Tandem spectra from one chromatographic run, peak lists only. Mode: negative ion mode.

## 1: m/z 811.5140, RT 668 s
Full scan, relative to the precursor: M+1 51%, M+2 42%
# TOP (above 50% of base peak)
811.5144
# MID (4-15%)
126.9043, 255.2328, 277.2148

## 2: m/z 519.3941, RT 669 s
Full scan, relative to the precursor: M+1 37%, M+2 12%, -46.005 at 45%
# TOP (above 50% of base peak)
473.3838
# HIGH (15-50%)
474.3884
# MID (4-15%)
199.1690, 473.3141

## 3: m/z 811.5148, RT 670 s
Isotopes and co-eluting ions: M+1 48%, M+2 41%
# TOP (above 50% of base peak)
811.5123
# MID (4-15%)
161.0985, 301.2183, 330.2889

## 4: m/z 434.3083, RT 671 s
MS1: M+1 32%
# TOP (above 50% of base peak)
312.2906

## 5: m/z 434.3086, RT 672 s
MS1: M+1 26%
# TOP (above 50% of base peak)
312.2935, 337.3123
# HIGH (15-50%)
231.1745, 313.2870

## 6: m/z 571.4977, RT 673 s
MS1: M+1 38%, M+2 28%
# TOP (above 50% of base peak)
509.2501

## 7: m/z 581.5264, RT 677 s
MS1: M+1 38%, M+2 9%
# TOP (above 50% of base peak)
535.5206

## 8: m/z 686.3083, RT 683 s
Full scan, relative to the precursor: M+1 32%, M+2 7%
# TOP (above 50% of base peak)
641.5731
# HIGH (15-50%)
312.2916, 642.5743

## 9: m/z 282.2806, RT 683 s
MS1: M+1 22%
# TOP (above 50% of base peak)
281.2427

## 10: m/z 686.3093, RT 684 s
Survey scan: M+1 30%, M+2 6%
# TOP (above 50% of base peak)
641.5730
# HIGH (15-50%)
476.2789
# MID (4-15%)
134.8959, 312.2940

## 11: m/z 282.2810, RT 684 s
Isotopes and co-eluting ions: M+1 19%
# TOP (above 50% of base peak)
281.2500

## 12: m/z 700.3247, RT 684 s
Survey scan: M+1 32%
# TOP (above 50% of base peak)
312.2898, 641.5714
# HIGH (15-50%)
313.2932, 642.5745
# MID (4-15%)
313.3040

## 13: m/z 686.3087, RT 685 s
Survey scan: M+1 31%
# TOP (above 50% of base peak)
641.5759
# HIGH (15-50%)
126.9061, 312.2876

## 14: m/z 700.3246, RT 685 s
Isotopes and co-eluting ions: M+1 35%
# TOP (above 50% of base peak)
312.2910, 641.5768
# HIGH (15-50%)
313.2943, 416.2587, 516.2917, 642.5829

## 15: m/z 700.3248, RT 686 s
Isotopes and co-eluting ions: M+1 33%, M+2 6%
# TOP (above 50% of base peak)
641.5755
# HIGH (15-50%)
312.2902, 313.2971, 496.2812, 642.5739
# MID (4-15%)
227.2046, 456.2694, 476.2748

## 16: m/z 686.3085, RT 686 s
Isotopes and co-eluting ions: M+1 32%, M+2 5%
# TOP (above 50% of base peak)
264.9883, 312.2928, 641.5742
# HIGH (15-50%)
131.9441, 134.8962, 313.2968, 641.5532

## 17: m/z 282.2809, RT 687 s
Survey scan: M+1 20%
# TOP (above 50% of base peak)
282.2808

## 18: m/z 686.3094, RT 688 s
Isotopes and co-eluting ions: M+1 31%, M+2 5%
# TOP (above 50% of base peak)
641.5732
# HIGH (15-50%)
312.2927, 642.5780

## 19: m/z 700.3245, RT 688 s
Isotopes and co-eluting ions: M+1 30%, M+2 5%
# TOP (above 50% of base peak)
312.2923, 641.5739
# HIGH (15-50%)
264.9834, 313.2935, 456.2721, 476.2715, 506.6161, 516.2865, 642.5713
# MID (4-15%)
496.2727, 560.2674

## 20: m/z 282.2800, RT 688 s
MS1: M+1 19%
# TOP (above 50% of base peak)
269.2459

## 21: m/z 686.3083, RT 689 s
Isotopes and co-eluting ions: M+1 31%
# TOP (above 50% of base peak)
641.5704
# HIGH (15-50%)
312.2905

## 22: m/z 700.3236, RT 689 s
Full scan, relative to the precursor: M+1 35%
# TOP (above 50% of base peak)
312.2907, 641.5757
# HIGH (15-50%)
313.2953, 496.2848, 540.2817, 642.5823

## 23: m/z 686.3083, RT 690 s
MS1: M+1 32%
# TOP (above 50% of base peak)
312.2906, 313.2970, 641.5781

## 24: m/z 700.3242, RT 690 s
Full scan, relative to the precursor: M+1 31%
# TOP (above 50% of base peak)
312.2910, 641.5735
# HIGH (15-50%)
313.2917, 476.2715, 516.2905
# MID (4-15%)
496.2815, 497.2917, 517.2964

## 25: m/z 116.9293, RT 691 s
# TOP (above 50% of base peak)
116.9282
# HIGH (15-50%)
100.9245

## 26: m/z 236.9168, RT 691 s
# TOP (above 50% of base peak)
216.9170

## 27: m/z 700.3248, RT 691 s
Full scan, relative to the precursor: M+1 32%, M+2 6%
# TOP (above 50% of base peak)
312.2905, 641.5781
# HIGH (15-50%)
304.9977, 476.2758, 496.2834, 516.2919, 642.5727

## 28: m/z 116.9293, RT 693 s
# TOP (above 50% of base peak)
100.9251, 116.9283

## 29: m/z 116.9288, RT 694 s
# TOP (above 50% of base peak)
116.9288
# HIGH (15-50%)
100.9268

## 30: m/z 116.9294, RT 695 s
# TOP (above 50% of base peak)
100.9259, 116.9291

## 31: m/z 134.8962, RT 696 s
# TOP (above 50% of base peak)
134.8947

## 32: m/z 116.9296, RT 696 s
# TOP (above 50% of base peak)
116.9294
# HIGH (15-50%)
100.9265

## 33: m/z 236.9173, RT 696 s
# TOP (above 50% of base peak)
150.9910, 218.9066

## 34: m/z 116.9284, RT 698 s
# TOP (above 50% of base peak)
100.9265, 116.9284

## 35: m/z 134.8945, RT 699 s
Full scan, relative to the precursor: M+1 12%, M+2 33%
# TOP (above 50% of base peak)
134.8941

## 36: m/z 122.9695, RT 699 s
# TOP (above 50% of base peak)
122.9679

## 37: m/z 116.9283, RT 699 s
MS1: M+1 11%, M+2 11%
# TOP (above 50% of base peak)
116.9293
# HIGH (15-50%)
100.9243

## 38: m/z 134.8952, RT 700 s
# TOP (above 50% of base peak)
134.8943

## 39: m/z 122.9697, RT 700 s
# TOP (above 50% of base peak)
122.9705

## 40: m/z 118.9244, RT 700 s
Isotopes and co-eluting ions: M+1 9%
# TOP (above 50% of base peak)
118.9236
# HIGH (15-50%)
100.9264, 101.9232

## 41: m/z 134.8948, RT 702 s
# TOP (above 50% of base peak)
134.8951

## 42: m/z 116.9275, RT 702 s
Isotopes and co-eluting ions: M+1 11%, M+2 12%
# TOP (above 50% of base peak)
100.9267, 116.9284

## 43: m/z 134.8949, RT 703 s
# TOP (above 50% of base peak)
134.8956

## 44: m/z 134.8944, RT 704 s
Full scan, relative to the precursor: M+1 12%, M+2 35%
# TOP (above 50% of base peak)
134.8959
# HIGH (15-50%)
100.9256

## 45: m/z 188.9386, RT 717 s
# TOP (above 50% of base peak)
126.9050

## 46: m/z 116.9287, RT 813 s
# TOP (above 50% of base peak)
116.9287

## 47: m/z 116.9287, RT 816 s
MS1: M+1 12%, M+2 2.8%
# TOP (above 50% of base peak)
116.9288
# HIGH (15-50%)
100.9266

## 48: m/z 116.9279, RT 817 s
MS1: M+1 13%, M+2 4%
# TOP (above 50% of base peak)
116.9284

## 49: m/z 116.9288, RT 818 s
# TOP (above 50% of base peak)
116.9284

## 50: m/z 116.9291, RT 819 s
# TOP (above 50% of base peak)
116.9290
# HIGH (15-50%)
100.9264

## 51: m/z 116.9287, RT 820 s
# TOP (above 50% of base peak)
116.9286
# HIGH (15-50%)
100.9270

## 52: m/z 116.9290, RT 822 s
# TOP (above 50% of base peak)
116.9285
# HIGH (15-50%)
100.9257

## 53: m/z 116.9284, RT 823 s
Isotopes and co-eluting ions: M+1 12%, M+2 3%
# TOP (above 50% of base peak)
100.9254, 116.9283

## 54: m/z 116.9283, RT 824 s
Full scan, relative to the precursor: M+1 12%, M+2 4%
# TOP (above 50% of base peak)
100.9276, 116.9294

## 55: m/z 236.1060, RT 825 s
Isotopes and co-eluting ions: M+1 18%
# TOP (above 50% of base peak)
192.1134, 236.1079

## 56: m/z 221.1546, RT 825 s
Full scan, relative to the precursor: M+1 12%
# TOP (above 50% of base peak)
138.9090

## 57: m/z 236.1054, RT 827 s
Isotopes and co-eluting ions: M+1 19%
# TOP (above 50% of base peak)
116.9268

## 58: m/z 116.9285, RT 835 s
# TOP (above 50% of base peak)
100.9255, 116.9289

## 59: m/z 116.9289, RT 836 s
# TOP (above 50% of base peak)
116.9284
# HIGH (15-50%)
100.9254

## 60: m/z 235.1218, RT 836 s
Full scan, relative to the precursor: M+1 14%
# TOP (above 50% of base peak)
177.0918
# HIGH (15-50%)
220.1014, 235.1222

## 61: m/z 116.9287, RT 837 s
# TOP (above 50% of base peak)
116.9284
# HIGH (15-50%)
100.9266

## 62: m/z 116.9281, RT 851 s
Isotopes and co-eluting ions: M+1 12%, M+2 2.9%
# TOP (above 50% of base peak)
100.9268, 116.9288

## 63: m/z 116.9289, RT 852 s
# TOP (above 50% of base peak)
116.9285
# HIGH (15-50%)
100.9253

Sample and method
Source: Asparagopsis taxiformis
Mass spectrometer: Bruker timsTOF
Preparation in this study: Freeze-dried biomass extracted with DCM:MeOH 2:1, fractionated by VLC (B', D', F', H', I'); Kinetex C18 reversed phase, water/acetonitrile with formic acid gradient, timsTOF Pro 2, negative ESI, DDA.
This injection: time: Summer; sampling year: 2021; material: gametophyte thalli; month: 8
Dataset: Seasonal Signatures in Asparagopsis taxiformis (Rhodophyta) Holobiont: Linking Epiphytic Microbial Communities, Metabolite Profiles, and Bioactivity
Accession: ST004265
